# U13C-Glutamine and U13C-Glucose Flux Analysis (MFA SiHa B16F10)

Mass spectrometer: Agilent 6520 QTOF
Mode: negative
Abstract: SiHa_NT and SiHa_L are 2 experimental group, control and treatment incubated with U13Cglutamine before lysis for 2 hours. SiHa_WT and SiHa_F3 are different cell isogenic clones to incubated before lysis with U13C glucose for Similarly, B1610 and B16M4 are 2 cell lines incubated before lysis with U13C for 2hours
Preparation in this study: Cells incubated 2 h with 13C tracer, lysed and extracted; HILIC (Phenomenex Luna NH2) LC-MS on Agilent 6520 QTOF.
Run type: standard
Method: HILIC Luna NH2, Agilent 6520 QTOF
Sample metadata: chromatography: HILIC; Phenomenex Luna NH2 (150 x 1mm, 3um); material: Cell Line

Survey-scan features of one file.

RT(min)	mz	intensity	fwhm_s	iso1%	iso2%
3.38	145.942	2.8e3	85	-	-
3.39	585.347	2.2e3	40	-	-
3.39	338.844	1.4e3	15	-	-
3.39	541.332	1.4e3	14	-	-
3.39	325.175	1.2e3	12	-	-
3.41	583.336	1.7e3	27	-	-
3.41	312.985	1.5e3	5	-	-
3.44	384.850	1.3e3	8	-	-
3.44	510.339	1.2e3	10	-	-
3.46	585.341	2.1e3	12	-	-
3.46	581.363	1.5e3	57	-	-
3.46	416.820	1.1e3	22	-	-
3.53	488.293	1.2e3	9	-	-
3.53	423.276	1.1e3	10	-	-
3.54	1016.000	1.5e3	160	-	-
3.58	545.234	2.8e3	11	-	-
3.58	336.903	1.6e3	11	-	-
3.58	289.058	1.2e3	5	-	-
3.61	321.869	2.7e3	20	-	-
3.61	498.313	2.2e3	56	-	-
3.61	490.808	1.2e3	19	-	-
3.61	541.337	1.2e3	5	-	-
3.63	271.886	2.7e3	36	-	-
3.63	429.209	2.2e3	12	-	-
3.64	331.002	1.3e3	19	-	-
3.64	433.295	1.1e3	58	-	-
3.66	511.289	1.9e3	82	52	-
3.66	157.123	1.4e3	19	-	-
3.66	384.850	1.2e3	52	-	-
3.68	351.222	2.2e3	175	-	-
3.69	481.300	1.5e3	26	-	-
3.69	313.081	1.3e3	21	-	-
3.71	173.958	1.9e3	247	-	-
3.71	539.312	1.3e3	37	-	-
3.71	256.087	1.3e3	49	-	-
3.71	416.816	1.2e3	10	-	-
3.73	428.253	1.6e3	36	-	-
3.73	404.982	1.5e3	17	-	-
3.73	523.329	1.4e3	10	-	-
3.73	256.959	1.4e3	8	-	-
